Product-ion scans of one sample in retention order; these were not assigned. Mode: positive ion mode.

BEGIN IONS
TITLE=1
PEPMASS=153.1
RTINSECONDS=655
135.0 23
124.9 14
120.9 97
111.0 15
109.0 8
107.2 44
93.0 4
85.0 20
84.0 38
82.9 100
END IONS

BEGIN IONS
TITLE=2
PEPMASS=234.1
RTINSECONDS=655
217.0 100
216.1 21
206.0 59
205.1 5
204.1 7
201.9 8
192.1 4
188.0 80
178.0 9
176.1 42
175.1 21
174.1 5
161.1 5
160.0 32
158.1 4
147.9 79
147.1 11
146.0 37
118.9 11
108.0 6
END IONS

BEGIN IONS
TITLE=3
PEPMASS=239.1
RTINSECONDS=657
223.9 5
222.1 11
221.0 76
209.1 7
207.0 27
197.1 5
195.0 47
193.0 5
192.0 5
182.0 100
170.9 6
161.1 6
90.9 6
78.0 8
END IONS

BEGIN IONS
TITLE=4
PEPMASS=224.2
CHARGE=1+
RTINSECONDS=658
216.6 5
211.2 8
209.7 4
208.9 17
208.0 19
197.9 7
197.1 7
194.3 6
190.9 5
184.0 67
181.8 6
181.1 4
169.9 100
148.0 12
142.0 12
END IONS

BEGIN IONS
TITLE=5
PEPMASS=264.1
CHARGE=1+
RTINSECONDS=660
249.3 8
246.9 45
246.0 100
244.2 6
236.1 4
234.9 5
232.9 13
231.9 24
222.1 28
221.1 11
219.7 7
219.0 29
218.1 14
208.2 14
201.1 9
199.9 27
199.0 8
196.0 8
191.0 18
189.0 5
185.9 10
181.2 4
178.9 51
161.0 5
134.0 5
133.0 17
END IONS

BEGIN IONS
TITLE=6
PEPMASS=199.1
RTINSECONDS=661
182.1 7
180.9 19
171.1 7
166.8 29
163.0 6
156.9 4
139.1 4
135.0 11
127.9 14
125.9 100
125.0 27
85.0 4
71.9 25
END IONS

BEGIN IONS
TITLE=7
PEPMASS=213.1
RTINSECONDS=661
195.8 6
195.0 100
185.7 6
185.0 15
183.2 5
180.8 27
177.0 9
170.9 47
167.0 12
149.1 8
141.0 6
135.1 4
126.9 6
113.0 6
88.0 10
78.0 48
72.0 25
END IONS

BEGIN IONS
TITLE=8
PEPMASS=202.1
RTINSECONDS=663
184.9 21
184.0 18
174.0 45
169.9 20
145.9 100
131.9 10
124.1 16
101.9 7
END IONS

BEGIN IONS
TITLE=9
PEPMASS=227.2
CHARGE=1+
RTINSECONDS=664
209.0 15
195.0 14
191.1 35
185.0 6
184.1 6
171.0 5
158.8 100
90.9 10
END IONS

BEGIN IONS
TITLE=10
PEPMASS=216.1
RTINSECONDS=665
199.0 5
198.1 11
173.9 32
173.0 6
170.9 5
132.9 100
118.9 15
83.9 31
END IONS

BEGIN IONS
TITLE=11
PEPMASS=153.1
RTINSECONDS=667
139.0 17
136.0 21
134.9 18
125.0 15
120.9 100
84.0 56
82.9 50
69.0 4
END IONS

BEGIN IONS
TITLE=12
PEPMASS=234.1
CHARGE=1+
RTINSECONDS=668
217.0 100
215.9 11
206.1 31
205.1 6
201.9 6
188.1 34
178.2 7
176.1 19
175.1 20
174.1 4
172.2 7
160.1 19
148.0 41
146.0 32
130.9 5
99.0 8
END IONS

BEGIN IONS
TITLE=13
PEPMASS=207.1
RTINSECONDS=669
189.9 4
189.0 20
174.9 10
165.0 20
150.9 100
149.0 4
145.0 40
132.9 68
129.1 13
107.0 7
101.0 9
88.9 49
71.8 40
END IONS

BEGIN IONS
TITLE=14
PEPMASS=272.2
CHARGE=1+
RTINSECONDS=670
255.0 75
254.1 28
243.9 4
240.0 28
237.0 20
230.1 8
216.2 8
199.0 100
170.9 18
166.0 5
157.0 4
142.9 4
103.9 12
100.0 12
85.1 4
END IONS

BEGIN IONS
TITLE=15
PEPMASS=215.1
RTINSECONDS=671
200.0 6
198.0 32
197.0 48
196.3 6
187.0 93
185.9 19
183.0 62
179.0 5
173.0 16
170.9 11
162.1 5
159.0 10
155.0 6
150.9 100
145.0 4
140.9 6
130.9 25
126.9 6
125.1 4
114.8 11
106.9 8
105.9 41
101.8 6
71.9 7
END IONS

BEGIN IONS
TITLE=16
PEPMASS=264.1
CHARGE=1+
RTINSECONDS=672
249.2 9
247.1 26
246.1 100
236.0 16
232.8 14
231.9 8
222.1 42
219.0 38
216.3 7
208.0 9
207.0 4
205.2 4
201.1 8
200.1 21
199.1 7
191.0 11
179.1 14
176.9 8
114.9 13
END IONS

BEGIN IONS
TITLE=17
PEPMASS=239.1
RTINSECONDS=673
222.1 12
221.0 34
206.9 27
195.0 26
181.9 100
171.1 5
167.0 5
165.9 6
161.1 9
77.9 8
END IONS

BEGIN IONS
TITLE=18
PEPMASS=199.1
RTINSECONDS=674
180.9 26
170.9 6
166.9 35
163.0 12
134.9 9
127.9 5
125.9 100
124.9 24
107.1 5
97.0 4
71.9 34
END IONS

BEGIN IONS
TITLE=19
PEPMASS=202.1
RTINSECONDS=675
184.9 27
184.1 13
173.9 25
170.1 23
156.1 8
145.9 100
131.9 9
124.0 14
END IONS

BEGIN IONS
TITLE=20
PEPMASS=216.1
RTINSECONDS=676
199.0 50
198.0 38
188.0 13
187.1 25
184.0 6
180.9 6
174.0 84
173.0 14
171.0 4
159.0 16
152.0 4
145.9 4
133.0 100
130.9 6
119.1 21
110.1 6
105.1 5
83.9 32
END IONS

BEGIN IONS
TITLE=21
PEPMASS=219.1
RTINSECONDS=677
204.0 61
203.1 22
201.9 20
201.0 30
187.0 13
176.9 5
173.0 100
161.9 6
134.9 13
133.0 5
118.9 60
78.0 8
END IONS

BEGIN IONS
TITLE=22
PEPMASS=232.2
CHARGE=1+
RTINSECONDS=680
216.9 100
216.3 16
206.0 63
205.1 6
204.1 13
192.1 7
188.0 47
178.0 4
176.1 16
175.0 33
174.0 6
172.0 6
160.0 44
148.0 67
146.8 9
146.1 34
128.0 44
126.9 49
126.0 27
120.9 24
120.0 27
119.0 34
107.9 12
104.8 8
100.9 5
99.9 19
99.0 46
97.9 32
91.0 4
87.0 12
86.0 8
END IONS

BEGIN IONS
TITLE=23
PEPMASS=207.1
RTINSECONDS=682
189.0 19
179.0 10
174.8 13
165.0 25
150.9 100
144.9 48
135.1 11
132.9 59
119.1 4
88.9 31
72.0 23
END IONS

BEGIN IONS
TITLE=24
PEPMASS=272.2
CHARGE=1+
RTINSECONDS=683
255.0 65
254.1 48
244.1 7
240.0 16
230.0 21
226.3 12
222.9 10
216.1 7
211.9 7
199.0 100
171.0 18
128.0 11
118.9 13
100.1 13
END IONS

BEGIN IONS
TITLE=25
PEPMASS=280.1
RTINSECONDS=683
263.1 19
262.2 7
251.9 5
248.0 100
237.8 7
237.2 4
220.0 6
212.0 11
206.0 6
200.3 21
194.9 19
END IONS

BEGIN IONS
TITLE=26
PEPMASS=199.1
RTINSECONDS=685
181.0 35
171.1 6
167.0 32
163.6 5
163.0 8
135.0 8
128.0 9
125.9 100
124.9 31
80.9 5
72.0 23
END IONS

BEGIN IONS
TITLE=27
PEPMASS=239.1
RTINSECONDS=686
222.3 10
221.0 39
211.0 5
207.0 17
196.1 6
195.0 42
193.0 4
182.9 4
182.0 100
171.0 9
160.9 7
147.0 7
90.7 4
78.0 9
72.0 4
END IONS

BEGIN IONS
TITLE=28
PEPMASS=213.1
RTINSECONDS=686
198.1 5
196.0 13
195.0 100
185.0 24
181.0 24
171.0 43
167.0 11
157.0 5
153.0 4
141.0 4
139.2 4
108.9 5
88.0 8
83.0 9
78.0 45
72.0 31
END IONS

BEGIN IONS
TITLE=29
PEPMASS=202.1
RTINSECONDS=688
185.0 21
184.1 12
174.0 13
169.8 20
145.9 100
131.8 9
124.0 21
102.1 5
END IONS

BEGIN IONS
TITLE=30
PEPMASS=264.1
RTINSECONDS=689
247.1 60
246.1 100
236.2 12
233.0 56
231.8 17
228.7 15
222.2 42
219.1 53
201.2 8
200.0 32
199.0 21
191.0 36
190.0 6
181.1 7
176.0 7
163.1 7
159.9 10
128.9 5
116.8 5
END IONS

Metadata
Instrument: LTQ Orbitrap XL
Study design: Non-target screening of polar organic contaminants in Swiss wastewater effluent using high resolution MS/MS.
Preparation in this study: LC-HRMS/MS on LTQ Orbitrap XL, positive electrospray ionization mode.
Method: positive mode, LTQ Orbitrap XL
Material: wastewater effluent
Title: Characterising Swiss Wastewater with HR-MS/MS 2014
Repository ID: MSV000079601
